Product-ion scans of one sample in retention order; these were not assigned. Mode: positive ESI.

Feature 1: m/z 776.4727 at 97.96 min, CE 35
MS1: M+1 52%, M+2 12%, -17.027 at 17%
[330.053, 3]|[401.189, 2]|[446.276, 2]|[477.207, 4]|[478.369, 3]|[533.268, 2]|[551.329, 5]|[552.351, 4]|[567.138, 4]|[637.228, 2]|[654.608, 9]|[655.332, 49]|[656.396, 43]|[716.310, 3]|[759.265, 100]|[760.245, 79]

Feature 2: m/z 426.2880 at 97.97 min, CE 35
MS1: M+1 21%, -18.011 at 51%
[135.090, 24]|[148.877, 7]|[160.941, 7]|[162.919, 25]|[171.072, 10]|[181.095, 15]|[201.195, 14]|[215.255, 6]|[225.088, 19]|[228.889, 14]|[248.072, 5]|[257.183, 22]|[263.141, 22]|[269.979, 14]|[292.348, 24]|[296.269, 12]|[309.133, 8]|[314.013, 18]|[332.233, 16]|[348.399, 17]|[357.036, 22]|[359.180, 8]|[366.356, 8]|[377.172, 33]|[380.131, 6]|[381.082, 18]|[383.900, 20]|[386.180, 12]|[394.456, 20]|[398.051, 18]|[407.440, 56]|[408.124, 100]|[409.333, 38]

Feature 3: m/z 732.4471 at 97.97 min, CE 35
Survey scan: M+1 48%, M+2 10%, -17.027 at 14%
[476.726, 3]|[507.529, 6]|[521.139, 2]|[568.355, 2]|[609.403, 4]|[611.244, 44]|[612.163, 29]|[715.283, 100]|[716.226, 47]

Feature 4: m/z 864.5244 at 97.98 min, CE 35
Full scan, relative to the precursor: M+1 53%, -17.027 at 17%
[291.282, 2]|[329.018, 7]|[353.213, 2]|[355.229, 3]|[401.267, 3]|[419.348, 2]|[477.230, 3]|[567.346, 5]|[610.538, 2]|[639.250, 8]|[655.113, 3]|[699.342, 4]|[711.070, 2]|[743.308, 54]|[759.545, 3]|[846.064, 4]|[847.244, 100]|[847.910, 4]

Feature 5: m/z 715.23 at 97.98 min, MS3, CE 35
[223.321, 3]|[249.172, 3]|[295.428, 3]|[301.730, 8]|[309.323, 5]|[311.140, 5]|[329.281, 5]|[357.144, 5]|[426.798, 4]|[477.318, 4]|[507.283, 20]|[523.365, 11]|[609.048, 5]|[611.241, 100]|[690.876, 3]|[710.851, 2]|[712.743, 3]

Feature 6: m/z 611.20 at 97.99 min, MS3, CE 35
[225.313, 3]|[268.953, 6]|[277.524, 4]|[279.258, 4]|[309.029, 2]|[373.187, 9]|[401.216, 12]|[403.460, 3]|[417.013, 9]|[419.372, 6]|[488.848, 3]|[505.262, 4]|[507.244, 100]|[523.192, 2]|[567.390, 10]

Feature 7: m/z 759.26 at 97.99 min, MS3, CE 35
[414.222, 100]

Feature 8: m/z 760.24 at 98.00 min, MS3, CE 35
[329.272, 6]|[330.208, 8]|[354.125, 10]|[461.841, 25]|[478.255, 10]|[572.895, 15]|[655.173, 77]|[656.213, 100]|[717.863, 24]

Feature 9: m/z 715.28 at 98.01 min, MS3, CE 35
[260.555, 7]|[265.025, 2]|[313.452, 2]|[329.221, 6]|[355.325, 3]|[389.473, 2]|[417.102, 3]|[507.270, 23]|[523.486, 4]|[543.558, 3]|[584.126, 4]|[611.260, 100]|[679.372, 2]|[697.630, 3]

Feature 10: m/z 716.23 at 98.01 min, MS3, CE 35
[330.395, 3]|[373.046, 5]|[441.415, 5]|[461.454, 4]|[477.033, 3]|[477.660, 3]|[495.043, 3]|[503.224, 2]|[507.322, 17]|[523.216, 4]|[547.355, 5]|[568.383, 4]|[611.228, 100]|[612.265, 39]

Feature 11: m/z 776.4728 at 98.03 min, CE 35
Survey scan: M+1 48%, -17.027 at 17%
[329.305, 4]|[477.170, 2]|[523.264, 3]|[551.311, 10]|[655.223, 76]|[759.352, 100]

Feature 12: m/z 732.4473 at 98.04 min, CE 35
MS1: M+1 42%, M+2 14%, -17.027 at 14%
[329.377, 2]|[477.379, 3]|[507.143, 7]|[508.200, 4]|[611.198, 65]|[612.367, 36]|[715.231, 100]|[716.259, 51]

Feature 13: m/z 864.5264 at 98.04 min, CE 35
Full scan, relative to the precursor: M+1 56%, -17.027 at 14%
[271.020, 3]|[329.284, 10]|[353.277, 3]|[415.448, 3]|[417.181, 6]|[463.558, 3]|[477.512, 3]|[521.003, 3]|[567.275, 3]|[595.053, 5]|[609.244, 8]|[639.260, 9]|[715.439, 3]|[743.329, 66]|[759.559, 5]|[846.658, 4]|[847.392, 100]

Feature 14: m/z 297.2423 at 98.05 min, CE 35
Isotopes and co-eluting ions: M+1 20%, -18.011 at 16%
[138.970, 6]|[197.054, 18]|[211.165, 3]|[239.189, 20]|[255.248, 3]|[279.271, 100]

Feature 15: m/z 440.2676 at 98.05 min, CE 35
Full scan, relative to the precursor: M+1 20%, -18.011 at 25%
[131.106, 4]|[133.112, 6]|[149.024, 8]|[157.083, 7]|[171.206, 5]|[184.789, 4]|[186.975, 4]|[192.903, 13]|[211.205, 4]|[216.229, 5]|[257.158, 3]|[257.840, 4]|[258.991, 3]|[267.234, 10]|[277.227, 14]|[285.136, 4]|[289.016, 5]|[299.261, 4]|[310.899, 11]|[336.064, 3]|[340.663, 6]|[341.837, 6]|[356.962, 7]|[359.418, 25]|[367.701, 3]|[384.369, 14]|[387.026, 10]|[391.400, 7]|[394.082, 3]|[404.689, 19]|[408.973, 10]|[412.856, 8]|[421.149, 18]|[422.215, 100]|[425.082, 9]|[430.222, 5]

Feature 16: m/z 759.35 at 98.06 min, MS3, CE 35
[311.230, 4]|[313.259, 4]|[373.255, 6]|[383.336, 2]|[400.968, 2]|[445.565, 3]|[463.047, 8]|[477.188, 5]|[549.201, 4]|[551.255, 33]|[565.336, 4]|[567.502, 4]|[655.347, 100]|[715.311, 6]

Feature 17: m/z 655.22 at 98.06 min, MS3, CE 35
[225.188, 9]|[234.898, 18]|[249.177, 8]|[251.299, 9]|[268.884, 67]|[329.332, 9]|[339.534, 12]|[357.376, 13]|[373.174, 46]|[383.502, 14]|[401.071, 11]|[417.499, 5]|[463.145, 14]|[532.900, 21]|[551.322, 100]|[611.389, 18]|[637.352, 10]

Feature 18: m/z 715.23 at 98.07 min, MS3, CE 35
[227.020, 3]|[251.119, 3]|[365.266, 4]|[401.593, 4]|[432.011, 4]|[477.072, 5]|[507.175, 8]|[523.101, 3]|[567.355, 6]|[611.335, 100]|[640.078, 4]|[697.778, 7]

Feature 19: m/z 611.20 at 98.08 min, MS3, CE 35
[267.173, 5]|[268.854, 9]|[312.943, 9]|[355.241, 11]|[401.405, 21]|[403.442, 4]|[463.493, 16]|[501.483, 5]|[507.276, 100]

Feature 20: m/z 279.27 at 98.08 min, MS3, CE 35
[84.955, 2]|[108.868, 4]|[117.137, 13]|[121.169, 5]|[126.918, 6]|[133.265, 7]|[137.001, 11]|[139.050, 10]|[145.109, 11]|[147.144, 10]|[153.015, 12]|[157.138, 7]|[159.347, 9]|[163.122, 13]|[165.383, 7]|[182.980, 32]|[187.007, 6]|[191.340, 6]|[194.925, 14]|[197.317, 14]|[201.237, 25]|[203.247, 45]|[205.076, 11]|[219.014, 17]|[221.238, 100]|[225.287, 9]|[235.354, 35]|[237.181, 55]|[243.185, 35]|[251.413, 4]|[261.250, 88]

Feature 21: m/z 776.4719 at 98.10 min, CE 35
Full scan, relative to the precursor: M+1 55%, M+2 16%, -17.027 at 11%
[221.256, 6]|[328.971, 2]|[551.328, 8]|[567.554, 4]|[589.818, 5]|[637.280, 3]|[655.271, 100]|[732.730, 5]|[759.277, 95]

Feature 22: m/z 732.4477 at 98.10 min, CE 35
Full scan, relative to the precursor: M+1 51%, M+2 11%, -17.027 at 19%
[311.295, 2]|[329.185, 5]|[507.306, 12]|[521.263, 3]|[567.528, 2]|[611.241, 75]|[612.353, 38]|[715.193, 100]|[716.288, 66]

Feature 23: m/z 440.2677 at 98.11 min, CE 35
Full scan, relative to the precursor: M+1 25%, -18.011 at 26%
[167.088, 9]|[171.065, 10]|[177.213, 4]|[183.084, 14]|[216.982, 23]|[225.023, 14]|[240.891, 9]|[242.839, 8]|[281.342, 4]|[283.059, 4]|[335.199, 4]|[339.385, 6]|[345.077, 17]|[348.226, 10]|[350.172, 8]|[352.110, 11]|[353.311, 27]|[358.704, 43]|[364.151, 22]|[365.675, 20]|[377.194, 7]|[380.395, 14]|[384.272, 16]|[391.065, 7]|[396.058, 6]|[403.113, 10]|[404.941, 8]|[414.001, 11]|[422.301, 100]|[423.327, 18]

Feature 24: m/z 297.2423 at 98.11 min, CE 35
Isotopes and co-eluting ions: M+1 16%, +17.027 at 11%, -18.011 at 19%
[139.086, 6]|[183.155, 2]|[197.039, 21]|[203.236, 3]|[211.054, 2]|[221.232, 5]|[229.126, 3]|[239.232, 27]|[253.199, 6]|[255.174, 5]|[279.213, 100]|[281.152, 3]

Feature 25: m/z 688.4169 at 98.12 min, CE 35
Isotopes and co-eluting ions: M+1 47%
[300.972, 3]|[463.183, 7]|[503.360, 3]|[567.276, 71]|[583.508, 2]|[652.093, 2]|[671.212, 100]

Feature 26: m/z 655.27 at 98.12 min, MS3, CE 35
[225.117, 7]|[251.048, 7]|[313.046, 10]|[373.268, 20]|[447.323, 13]|[463.445, 9]|[549.212, 36]|[551.322, 100]|[637.383, 13]

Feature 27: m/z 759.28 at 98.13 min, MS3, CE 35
[329.359, 4]|[357.315, 2]|[435.021, 9]|[551.273, 42]|[604.523, 4]|[622.348, 3]|[655.183, 100]|[731.997, 7]

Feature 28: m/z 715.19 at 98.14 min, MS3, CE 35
[309.246, 5]|[313.253, 6]|[373.384, 11]|[506.788, 32]|[507.462, 14]|[611.188, 100]|[696.773, 26]

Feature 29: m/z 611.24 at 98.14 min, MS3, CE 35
[357.028, 16]|[367.110, 9]|[416.995, 3]|[419.391, 24]|[507.236, 100]|[510.251, 11]|[523.214, 5]

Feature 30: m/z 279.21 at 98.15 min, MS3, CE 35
[73.646, 16]|[83.055, 6]|[94.688, 6]|[96.681, 9]|[105.288, 5]|[119.096, 6]|[121.011, 23]|[124.901, 14]|[126.958, 3]|[145.015, 4]|[146.976, 5]|[153.070, 20]|[154.775, 5]|[158.941, 3]|[161.245, 3]|[165.233, 11]|[168.992, 22]|[171.253, 6]|[179.147, 5]|[183.098, 33]|[187.209, 5]|[189.052, 10]|[203.189, 28]|[207.314, 7]|[221.150, 85]|[233.360, 13]|[235.270, 9]|[237.162, 31]|[243.367, 21]|[251.302, 5]|[261.175, 100]|[261.797, 10]

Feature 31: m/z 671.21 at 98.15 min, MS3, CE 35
[329.300, 2]|[462.261, 3]|[463.057, 18]|[477.161, 6]|[567.262, 100]

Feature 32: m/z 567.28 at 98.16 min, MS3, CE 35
[260.106, 5]|[269.173, 4]|[463.231, 100]

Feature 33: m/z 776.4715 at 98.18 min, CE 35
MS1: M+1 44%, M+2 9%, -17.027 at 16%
[329.349, 8]|[356.167, 2]|[373.338, 4]|[477.367, 5]|[523.222, 3]|[551.368, 9]|[611.261, 4]|[627.599, 2]|[653.395, 4]|[655.321, 100]|[741.023, 5]|[757.910, 3]|[758.730, 6]|[759.339, 92]

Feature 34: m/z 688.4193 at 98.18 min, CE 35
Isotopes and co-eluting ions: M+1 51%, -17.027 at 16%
[567.327, 74]|[644.436, 3]|[671.218, 100]|[671.898, 2]

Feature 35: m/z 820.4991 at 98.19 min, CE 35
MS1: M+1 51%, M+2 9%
[313.222, 4]|[368.069, 5]|[419.122, 4]|[421.218, 3]|[463.228, 8]|[477.242, 6]|[489.341, 5]|[548.905, 3]|[565.132, 5]|[567.036, 3]|[592.554, 3]|[594.926, 4]|[611.442, 8]|[681.254, 2]|[697.494, 6]|[699.330, 57]|[803.360, 100]

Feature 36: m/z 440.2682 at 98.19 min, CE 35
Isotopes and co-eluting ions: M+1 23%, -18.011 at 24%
[155.011, 3]|[162.952, 5]|[195.186, 9]|[211.864, 3]|[225.082, 4]|[233.053, 5]|[241.168, 3]|[257.209, 4]|[260.987, 7]|[267.212, 6]|[280.974, 4]|[322.093, 6]|[325.199, 5]|[339.896, 4]|[351.327, 2]|[384.292, 13]|[404.138, 4]|[405.215, 4]|[409.163, 11]|[420.723, 6]|[422.337, 100]

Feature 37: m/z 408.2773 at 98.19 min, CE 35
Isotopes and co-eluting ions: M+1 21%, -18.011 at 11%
[133.163, 36]|[153.132, 5]|[162.927, 13]|[169.075, 3]|[173.056, 14]|[185.185, 11]|[187.883, 7]|[199.013, 8]|[211.248, 5]|[238.017, 12]|[249.112, 14]|[256.999, 7]|[281.243, 4]|[286.965, 4]|[302.184, 4]|[314.699, 21]|[325.212, 24]|[329.386, 21]|[339.300, 4]|[341.262, 38]|[343.217, 12]|[349.224, 14]|[352.030, 20]|[354.381, 5]|[359.056, 65]|[362.920, 4]|[365.754, 14]|[367.253, 7]|[371.129, 5]|[372.265, 14]|[373.299, 13]|[377.158, 10]|[380.153, 32]|[389.260, 5]|[390.383, 100]|[391.428, 31]

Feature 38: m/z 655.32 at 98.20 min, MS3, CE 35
[227.199, 4]|[255.066, 4]|[265.252, 7]|[269.086, 4]|[295.096, 5]|[315.237, 6]|[339.324, 7]|[355.077, 3]|[373.203, 5]|[401.051, 7]|[403.289, 7]|[417.197, 10]|[463.594, 3]|[551.349, 100]|[636.344, 3]

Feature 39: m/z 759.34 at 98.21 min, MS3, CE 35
[229.072, 5]|[308.999, 17]|[311.507, 9]|[355.689, 10]|[356.899, 5]|[551.320, 9]|[567.433, 11]|[655.195, 100]

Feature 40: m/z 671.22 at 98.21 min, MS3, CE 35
[294.796, 5]|[312.963, 18]|[375.295, 7]|[415.400, 4]|[567.414, 100]|[665.934, 3]

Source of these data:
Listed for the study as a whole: food metagenome, blank sample
Acquired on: LTQ-FT (Thermo Fisher Scientific)
Run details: food: Yogurt; organism: food metagenome
Title: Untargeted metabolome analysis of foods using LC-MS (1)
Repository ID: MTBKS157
